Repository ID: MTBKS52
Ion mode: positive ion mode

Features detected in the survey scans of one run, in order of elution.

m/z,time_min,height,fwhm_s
433.123,5.19,4.9e1,3
156.971,5.19,1.2e1,11
236.943,5.19,6.1e0,4
503.198,5.20,3.9e1,4
100.512,5.20,8.1e0,9
102.014,5.20,5.1e0,5
114.974,5.22,1.2e1,12
289.007,5.23,2.0e1,3
105.035,5.23,2.6e1,4
186.956,5.24,3.9e1,4
892.204,5.24,3.1e1,4
843.161,5.24,1.9e1,3
891.176,5.26,5.0e1,4
177.058,5.26,1.1e1,9
143.963,5.26,6.1e0,4
1404.192,5.28,6.1e0,3
1531.305,5.29,4.1e1,3
525.123,5.29,2.2e1,5
546.056,5.29,2.1e1,4
731.259,5.29,2.1e1,3
541.124,5.29,1.6e1,4
110.018,5.29,1.6e1,6
156.966,5.29,1.4e1,5
1532.336,5.29,2.7e1,2
1321.345,5.29,1.7e1,2
509.127,5.29,1.6e1,4
522.255,5.30,2.8e1,4
590.086,5.30,2.8e1,5
469.050,5.30,2.1e1,3
332.091,5.30,1.8e1,5
112.963,5.32,1.2e1,4
1035.310,5.32,1.1e1,6
351.080,5.33,3.3e1,2
115.969,5.33,1.6e1,8
510.129,5.33,4.9e0,3
799.183,5.34,3.7e1,4
133.105,5.34,3.3e1,4
191.145,5.35,3.0e1,3
171.997,5.35,1.7e1,5
154.994,5.37,2.7e1,5
182.979,5.37,2.2e1,9
112.965,5.39,1.2e1,4
169.980,5.39,1.6e1,5
817.220,5.39,1.0e1,3
849.255,5.39,6.1e0,3
365.203,5.40,1.2e1,3
114.974,5.40,1.1e1,6
184.982,5.41,9.3e0,5
110.020,5.43,2.0e1,21
775.220,5.43,1.5e1,4
186.960,5.45,4.6e1,6
145.930,5.45,1.0e1,4
102.016,5.45,7.1e0,5
641.187,5.45,1.5e1,3
100.510,5.45,1.3e1,13
102.094,5.47,1.2e1,4
110.017,5.48,1.7e1,6
171.995,5.49,1.3e1,5
805.252,5.50,1.2e1,3
115.965,5.50,2.2e1,14
963.278,5.51,2.2e1,5
672.209,5.51,1.9e1,3
771.219,5.52,4.7e1,7
655.184,5.52,1.8e1,3
285.179,5.52,1.5e1,5
158.008,5.53,1.5e1,6
793.208,5.53,1.1e1,4
671.197,5.54,3.0e1,5
111.981,5.54,1.8e1,9
156.967,5.55,1.3e1,4
143.964,5.55,1.3e1,2
715.195,5.56,3.4e1,3
835.273,5.56,3.9e1,4
169.980,5.56,1.4e1,8
803.243,5.57,1.5e1,5
114.972,5.58,1.2e1,6
521.159,5.58,5.1e0,5
720.229,5.63,3.9e1,6
143.961,5.63,1.3e1,6
209.075,5.63,1.2e1,4
102.026,5.63,7.1e0,5
599.310,5.64,3.3e1,3
111.522,5.64,7.3e0,6
184.989,5.64,7.2e0,4
804.278,5.65,1.4e1,3
258.883,5.65,9.1e0,4
169.983,5.67,1.6e1,4
171.992,5.67,1.5e1,5
741.199,5.68,3.6e1,4
154.987,5.68,2.5e1,8
158.007,5.68,1.1e1,4
405.126,5.69,2.5e1,4
100.509,5.69,1.5e1,4
142.970,5.69,8.1e0,6
159.969,5.70,1.1e1,4
741.209,5.71,3.3e1,6
145.933,5.72,1.1e1,7
171.999,5.74,1.2e1,4
413.046,5.75,4.3e1,5
330.083,5.77,2.5e1,5
110.017,5.78,2.1e1,4
171.992,5.78,1.1e1,3
100.509,5.80,1.6e1,3
186.959,5.81,5.1e1,22
154.995,5.82,1.8e1,8
468.238,5.82,8.1e0,4
182.989,5.83,1.9e1,5
115.966,5.83,1.5e1,7
113.015,5.83,6.3e0,5
154.991,5.83,2.0e1,6
159.964,5.83,1.0e1,7
156.972,5.84,1.3e1,4
158.007,5.85,1.2e1,5
982.882,5.87,3.5e1,5
100.512,5.87,1.4e1,5
775.209,5.88,3.3e1,4
121.032,5.89,2.4e1,5
233.984,5.89,2.3e1,4
1126.365,5.89,1.2e1,4
111.525,5.89,9.1e0,5
100.507,5.90,1.3e1,5
527.156,5.91,3.0e1,4
1137.319,5.91,1.5e1,3
358.143,5.92,4.9e1,4
171.992,5.92,1.2e1,5
1048.318,5.93,4.0e1,4
112.962,5.94,1.3e1,6
745.206,5.96,2.8e1,3
688.215,5.96,1.4e1,4
112.967,5.96,1.0e1,3
211.135,5.98,2.8e1,2
114.972,5.99,1.0e1,8
159.967,6.00,1.2e1,7
1048.467,6.00,3.1e1,3
631.163,6.02,2.5e1,5
776.225,6.05,3.2e1,5
223.989,6.05,6.1e0,5
353.092,6.05,2.2e1,6
331.086,6.07,3.7e1,7
111.520,6.07,9.1e0,6
140.992,6.07,7.1e0,4
143.956,6.07,7.1e0,3
761.195,6.08,4.6e1,5
671.200,6.09,5.2e1,6
145.932,6.09,1.3e1,7
112.517,6.10,9.3e0,5
1462.181,6.10,5.8e0,5
201.002,6.11,1.2e1,4
165.985,6.11,5.7e0,3
629.143,6.11,2.9e1,5
139.996,6.11,1.3e1,4
527.155,6.12,2.3e1,7
137.972,6.12,6.1e0,4
102.016,6.15,7.1e0,5
112.017,6.16,3.4e1,19
169.979,6.17,1.6e1,3
177.055,6.17,7.1e0,3
100.509,6.18,1.5e1,14
182.982,6.19,1.8e1,5
159.965,6.19,1.5e1,3
479.150,6.20,1.4e1,2
802.221,6.21,7.1e0,5
823.335,6.22,2.6e1,3
478.154,6.22,1.1e1,4
660.196,6.22,9.1e0,5
342.317,6.22,3.7e1,5
143.964,6.23,1.6e1,8
255.024,6.23,1.4e1,4
154.991,6.25,2.9e1,5
110.019,6.25,2.7e1,15
100.506,6.25,1.5e1,6
171.999,6.26,1.4e1,5
199.993,6.26,5.1e0,4
690.225,6.27,4.0e1,6
171.994,6.27,1.5e1,6
114.971,6.27,1.3e1,3
158.004,6.28,2.0e1,22
179.139,6.29,1.8e1,4
169.980,6.29,1.6e1,8
102.093,6.29,1.4e1,3
715.299,6.30,1.1e1,3
481.319,6.31,3.6e1,5
430.140,6.31,3.6e1,5
145.936,6.31,1.3e1,5
643.373,6.31,1.0e1,4
186.958,6.32,4.5e1,4
112.961,6.33,1.4e1,5
475.136,6.34,1.9e1,4
128.956,6.35,4.6e1,8
1461.671,6.37,8.8e0,4
557.175,6.38,2.8e1,4
185.987,6.38,9.1e0,5
139.986,6.38,1.6e1,8
255.217,6.38,1.6e1,4
762.238,6.40,2.7e1,4
177.057,6.40,9.1e0,5
169.980,6.41,2.3e1,14
208.949,6.42,6.1e0,4
110.017,6.44,2.0e1,4
130.012,6.44,9.1e0,4
159.968,6.44,1.8e1,10
154.993,6.45,2.3e1,5
201.007,6.45,1.2e1,5
144.990,6.45,5.1e0,5
186.962,6.46,4.6e1,11
405.119,6.46,1.8e1,7
111.516,6.46,9.7e0,5
100.009,6.46,5.2e0,6
142.964,6.48,7.1e0,6
139.961,6.49,9.3e0,4
112.961,6.51,1.5e1,3
102.093,6.52,7.1e0,4
176.973,6.52,5.1e0,3
111.985,6.53,2.3e1,15
114.976,6.54,6.1e0,4
100.510,6.55,1.4e1,2
130.009,6.55,1.1e1,6
1007.323,6.56,8.1e0,5
978.266,6.58,5.1e0,4
110.019,6.59,2.7e1,37
149.955,6.59,9.1e0,4
315.234,6.60,2.8e1,6
100.509,6.60,1.9e1,3
822.398,6.60,5.1e0,3
115.967,6.61,2.1e1,4
271.205,6.61,1.5e1,4
145.936,6.61,1.4e1,4
140.958,6.61,7.1e0,9
112.519,6.61,6.1e0,5
111.981,6.63,2.2e1,3
158.008,6.65,1.7e1,7
171.993,6.66,1.9e1,5
159.968,6.66,1.5e1,7
112.954,6.66,8.2e0,3
129.953,6.66,6.1e0,12
115.965,6.68,1.9e1,3
102.012,6.68,9.7e0,5
1063.424,6.71,5.1e0,4
143.959,6.72,1.2e1,3
647.260,6.72,7.1e0,5
112.017,6.73,4.7e1,36
114.967,6.73,1.2e1,3
182.984,6.75,2.3e1,8
169.981,6.75,1.8e1,8
154.998,6.76,2.7e1,6
241.891,6.76,2.2e1,5
140.998,6.76,8.1e0,5
145.957,6.79,6.1e0,4
139.989,6.82,1.9e1,14
791.229,6.82,8.1e0,4
156.977,6.83,1.4e1,4
114.970,6.84,1.1e1,5
111.986,6.85,2.4e1,5
143.962,6.85,1.5e1,6
154.991,6.86,2.7e1,4
112.959,6.86,1.4e1,5
113.012,6.86,6.1e0,5
171.988,6.87,1.4e1,4
112.017,6.88,3.8e1,7
114.975,6.88,9.1e0,4
140.992,6.88,6.1e0,5
130.010,6.88,5.1e0,3
115.964,6.90,1.5e1,4
102.014,6.90,8.1e0,3
169.977,6.93,2.2e1,7
111.521,6.93,1.0e1,7
115.967,6.93,2.0e1,4
156.966,6.94,1.5e1,10
241.883,6.94,1.5e1,4
171.993,6.95,1.4e1,5
242.889,6.95,7.1e0,5
131.972,6.96,6.1e0,7
599.318,6.97,4.9e1,6
258.886,6.98,1.3e1,4
497.148,6.98,5.2e1,7
186.962,6.98,4.9e1,10
557.169,6.98,2.8e1,3
176.977,6.99,6.1e0,7
111.985,7.00,2.5e1,11
112.014,7.03,3.8e1,5
601.325,7.04,1.5e1,3
426.029,7.04,1.1e1,4
100.007,7.04,5.1e0,3
479.134,7.05,7.1e0,4
149.951,7.05,5.1e0,5
111.522,7.06,1.5e1,5
113.019,7.06,6.1e0,5
143.963,7.07,1.1e1,5
403.104,7.07,5.1e0,4
158.004,7.08,2.1e1,3
159.969,7.08,1.3e1,6
645.297,7.09,2.3e1,4
139.988,7.10,2.1e1,6
715.382,7.12,4.7e1,5
257.195,7.12,3.9e1,6
360.276,7.13,4.3e1,8
267.071,7.13,3.3e1,6
346.259,7.13,2.9e1,4
424.155,7.13,2.9e1,4
679.443,7.13,2.7e1,5
135.121,7.13,1.9e1,4
764.295,7.13,1.5e1,3
1093.523,7.13,7.1e0,4
714.385,7.14,5.2e1,4
177.133,7.14,3.3e1,4
213.150,7.14,2.9e1,6
384.157,7.14,2.9e1,5
681.419,7.14,2.8e1,4
159.118,7.14,2.5e1,7
133.101,7.14,2.0e1,4
196.144,7.14,2.0e1,4
171.992,7.14,1.6e1,10
646.298,7.14,1.1e1,3
117.963,7.14,1.0e1,4
387.157,7.15,3.8e1,4
307.092,7.15,5.2e1,3
186.957,7.15,4.4e1,7
708.365,7.15,2.4e1,5
163.038,7.15,8.1e0,4
465.061,7.15,6.1e0,4
182.987,7.17,1.8e1,7
102.093,7.17,9.0e0,13
692.360,7.18,1.8e1,7
161.137,7.18,6.1e0,6
497.148,7.19,4.9e1,7
241.893,7.19,1.2e1,3
196.148,7.20,1.6e1,4
662.281,7.20,1.4e1,6
111.516,7.20,1.1e1,6
131.971,7.20,5.1e0,5
331.088,7.21,2.7e1,5
1091.469,7.21,7.1e0,3
115.967,7.22,2.1e1,4
156.992,7.23,9.2e0,5
111.984,7.24,2.2e1,8
140.955,7.24,4.3e0,5
171.997,7.25,1.9e1,3
126.958,7.25,8.1e0,7
156.965,7.26,1.5e1,5
110.021,7.27,2.3e1,10
143.959,7.27,1.2e1,8
155.000,7.28,1.5e1,4
113.015,7.28,8.1e0,4
130.012,7.29,9.1e0,4
199.986,7.29,7.1e0,5
145.935,7.30,1.6e1,9
100.509,7.31,2.0e1,21
114.974,7.32,1.5e1,4
158.000,7.33,1.5e1,7
186.959,7.34,5.2e1,15
241.885,7.35,2.0e1,9
115.969,7.36,2.0e1,7
331.090,7.36,1.3e1,3
113.014,7.36,9.3e0,2
110.021,7.37,2.4e1,6
139.987,7.37,2.2e1,8
396.218,7.37,7.7e0,3
112.017,7.38,4.1e1,36
111.521,7.39,1.4e1,14
114.978,7.40,1.1e1,4
154.993,7.42,2.3e1,5
159.969,7.42,1.6e1,5
102.092,7.42,1.1e1,9
115.965,7.42,2.3e1,14
201.005,7.42,1.4e1,5
142.984,7.42,5.0e0,6
112.965,7.43,1.8e1,6
143.962,7.43,1.1e1,6
124.960,7.44,5.1e0,3
149.956,7.45,8.1e0,2
169.983,7.46,2.4e1,9
110.018,7.48,2.5e1,11
171.999,7.48,1.9e1,6
113.017,7.48,8.3e0,7
283.066,7.49,2.7e1,3
324.089,7.49,1.3e1,4
101.506,7.49,4.5e0,2
147.118,7.50,4.6e1,9
285.063,7.50,1.8e1,4
112.516,7.50,1.1e1,3
199.990,7.50,7.1e0,4
165.130,7.51,4.5e1,10
110.515,7.51,6.1e0,5
158.003,7.52,1.2e1,10
169.985,7.53,1.4e1,6
838.247,7.53,5.1e0,3
617.299,7.53,8.1e0,5
507.369,7.54,4.8e1,5
348.281,7.54,2.8e1,6
179.144,7.54,2.1e1,2
615.307,7.54,2.0e1,4
150.135,7.54,1.3e1,5
117.069,7.54,6.9e0,4
838.247,7.54,5.1e0,3
213.152,7.55,4.9e1,10
362.301,7.55,3.1e1,4
713.427,7.55,2.9e1,4
348.272,7.55,2.8e1,5
710.419,7.55,1.2e1,7
686.466,7.55,1.1e1,3
